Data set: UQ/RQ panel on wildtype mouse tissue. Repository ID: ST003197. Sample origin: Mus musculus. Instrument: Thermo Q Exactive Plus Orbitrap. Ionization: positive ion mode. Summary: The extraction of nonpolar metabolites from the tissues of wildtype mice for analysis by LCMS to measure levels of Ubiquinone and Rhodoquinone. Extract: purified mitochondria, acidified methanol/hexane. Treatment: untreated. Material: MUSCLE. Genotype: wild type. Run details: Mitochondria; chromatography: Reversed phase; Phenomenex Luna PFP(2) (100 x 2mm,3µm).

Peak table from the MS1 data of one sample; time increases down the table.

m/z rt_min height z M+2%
707.488 9.68 1.2e4 - -
690.526 9.68 1.9e4 - -
702.536 9.69 1.8e4 - -
721.501 9.69 1.3e4 - -
616.587 9.69 4.8e4 1 -
731.494 9.69 1.9e4 - -
689.531 9.69 1.6e4 - -
723.509 9.69 2.7e4 - -
730.564 9.69 2.0e4 - -
919.727 9.69 1.9e4 - -
638.653 9.69 1.7e4 - -
753.513 9.70 2.3e4 - -
704.521 9.70 1.9e4 - -
669.423 9.70 1.8e4 - -
751.533 9.70 1.6e4 - -
604.346 9.70 1.3e4 - -
608.386 9.70 4.2e4 1 -
652.415 9.70 2.8e4 - -
621.406 9.70 2.5e4 - -
796.528 9.70 2.4e4 - -
696.433 9.70 2.3e4 - -
613.346 9.70 2.3e4 - -
748.544 9.70 2.2e4 1 -
657.376 9.70 1.8e4 - -
745.425 9.70 1.5e4 - -
643.395 9.70 1.4e4 - -
756.556 9.70 2.4e4 - -
793.598 9.70 2.1e4 - -
854.584 9.70 2.1e4 - -
702.541 9.70 1.7e4 - -
643.911 9.70 1.5e4 - -
601.858 9.70 1.4e4 2 -
649.445 9.70 1.8e4 - -
768.568 9.71 1.3e4 - -
689.916 9.71 1.2e4 - -
788.509 9.71 3.1e4 - -
724.531 9.71 3.0e4 - -
781.593 9.71 2.9e4 - -
858.710 9.71 2.3e4 - -
777.552 9.71 2.1e4 - -
835.612 9.71 2.1e4 1 -
778.566 9.71 1.9e4 - -
872.730 9.71 1.6e4 - -
864.524 9.71 1.6e4 - -
914.762 9.71 1.5e4 - -
804.591 9.71 1.5e4 - -
774.583 9.71 1.4e4 - -
630.780 9.71 1.2e4 - -
940.765 9.71 1.2e4 - -
693.465 9.71 1.2e4 - -
685.394 9.71 4.8e4 - -
782.574 9.71 4.4e4 1 -
752.548 9.71 4.3e4 - -
729.426 9.71 4.1e4 - -
789.643 9.71 3.6e4 - -
926.764 9.71 3.4e4 1 -
690.728 9.71 2.3e4 - -
840.541 9.71 2.2e4 - -
793.587 9.71 2.1e4 - -
714.654 9.71 1.6e4 - -
901.541 9.71 1.6e4 - -
821.611 9.71 1.6e4 1 -
875.513 9.71 1.5e4 - -
861.512 9.71 1.5e4 1 -
754.566 9.71 1.5e4 - -
833.606 9.71 1.4e4 - -
652.692 9.71 1.4e4 - -
653.698 9.71 1.3e4 - -
712.665 9.71 1.3e4 - -
770.600 9.71 1.2e4 - -
808.585 9.71 3.2e4 1 -
812.629 9.71 3.2e4 - -
624.736 9.71 3.1e4 - -
806.578 9.71 3.1e4 - -
784.583 9.71 2.9e4 - -
606.791 9.71 2.5e4 - -
669.656 9.71 1.7e4 1 -
946.562 9.71 1.7e4 - -
656.697 9.71 1.3e4 - -
837.639 9.71 1.2e4 - -
648.676 9.72 4.3e4 - -
612.720 9.72 3.5e4 - -
834.613 9.72 3.0e4 - -
658.696 9.72 2.6e4 - -
708.685 9.72 2.5e4 - -
688.733 9.72 2.2e4 - -
610.721 9.72 2.0e4 - -
666.660 9.72 1.9e4 - -
820.618 9.72 1.9e4 - -
819.600 9.72 1.9e4 - -
800.621 9.72 1.8e4 - -
801.609 9.72 1.6e4 - -
692.920 9.72 1.5e4 - -
651.687 9.72 1.4e4 - -
645.684 9.72 1.4e4 - -
719.697 9.72 1.4e4 - -
705.705 9.72 1.3e4 - -
686.657 9.72 1.3e4 - -
621.750 9.72 5.1e4 - -
679.691 9.72 3.4e4 - -
690.735 9.72 3.3e4 - -
647.676 9.72 3.2e4 - -
680.691 9.72 2.8e4 - -
614.719 9.72 2.5e4 - -
681.693 9.72 2.4e4 - -
696.667 9.72 2.4e4 - -
716.666 9.72 2.1e4 - -
682.697 9.72 1.9e4 - -
675.684 9.72 1.8e4 - -
650.677 9.72 1.8e4 - -
620.767 9.72 1.8e4 - -
604.774 9.72 1.5e4 - -
952.767 9.72 1.4e4 - -
724.657 9.72 1.3e4 - -
715.654 9.72 1.3e4 - -
628.721 9.72 1.3e4 - -
711.664 9.72 1.2e4 - -
623.743 9.72 4.1e4 - -
689.736 9.72 3.0e4 - -
613.718 9.72 2.9e4 - -
630.789 9.72 2.9e4 - -
678.698 9.72 2.7e4 - -
636.766 9.72 2.7e4 1 -
676.687 9.72 2.5e4 - -
811.618 9.72 2.4e4 - -
794.613 9.72 2.3e4 - -
657.695 9.72 2.2e4 - -
619.767 9.72 2.2e4 - -
657.987 9.72 2.2e4 - -
667.660 9.72 2.0e4 - -
614.619 9.72 1.9e4 - -
832.627 9.72 1.8e4 - -
660.709 9.72 1.8e4 - -
765.643 9.72 1.7e4 - -
867.566 9.72 1.7e4 - -
764.653 9.72 1.5e4 - -
699.760 9.72 1.5e4 - -
727.689 9.72 1.5e4 - -
952.580 9.72 1.4e4 - -
616.693 9.72 1.3e4 - -
617.688 9.72 1.3e4 - -
811.602 9.72 3.2e4 - -
611.715 9.72 3.1e4 - -
691.730 9.72 2.8e4 - -
697.655 9.72 2.7e4 1 -
649.676 9.72 2.4e4 - -
814.661 9.72 2.2e4 - -
948.553 9.72 2.2e4 - -
804.603 9.72 2.0e4 - -
927.784 9.72 1.9e4 - -
663.715 9.72 1.8e4 - -
778.574 9.72 1.8e4 - -
607.787 9.72 1.8e4 - -
753.556 9.72 1.6e4 - -
659.696 9.72 1.6e4 - -
799.608 9.72 1.4e4 - -
701.750 9.72 1.3e4 - -
616.791 9.72 1.2e4 - -
947.565 9.73 2.2e4 - -
835.597 9.73 2.2e4 - -
692.735 9.73 2.2e4 - -
870.694 9.73 2.1e4 - -
661.718 9.73 2.0e4 - -
863.513 9.73 1.7e4 - -
826.646 9.73 1.6e4 - -
706.707 9.73 1.5e4 - -
678.477 9.73 1.5e4 - -
757.708 9.73 1.4e4 - -
616.703 9.73 1.3e4 - -
759.583 9.73 4.1e4 - -
812.641 9.73 2.4e4 - -
717.667 9.73 2.3e4 - -
725.683 9.73 2.0e4 - -
820.603 9.73 1.9e4 - -
662.712 9.73 1.9e4 - -
741.675 9.73 1.6e4 - -
629.788 9.73 1.5e4 - -
878.627 9.73 1.4e4 - -
628.776 9.73 1.2e4 - -
679.699 9.73 3.0e4 - -
950.569 9.73 1.8e4 - -
617.786 9.73 1.7e4 - -
965.563 9.73 1.7e4 - -
829.638 9.73 1.7e4 - -
726.684 9.73 1.6e4 - -
847.619 9.73 1.6e4 1 -
891.534 9.73 1.4e4 - -
602.784 9.73 1.3e4 - -
671.765 9.73 1.2e4 - -
827.615 9.73 1.8e4 - -
930.579 9.73 1.7e4 - -
627.777 9.73 1.5e4 - -
964.563 9.73 1.2e4 - -
618.784 9.74 1.9e4 - -
845.678 9.74 1.4e4 - -
811.589 9.75 2.5e4 - -
928.587 9.75 1.2e4 - -
805.442 9.75 1.9e4 - -
852.446 9.75 1.7e4 - -
747.582 9.75 1.5e4 - -
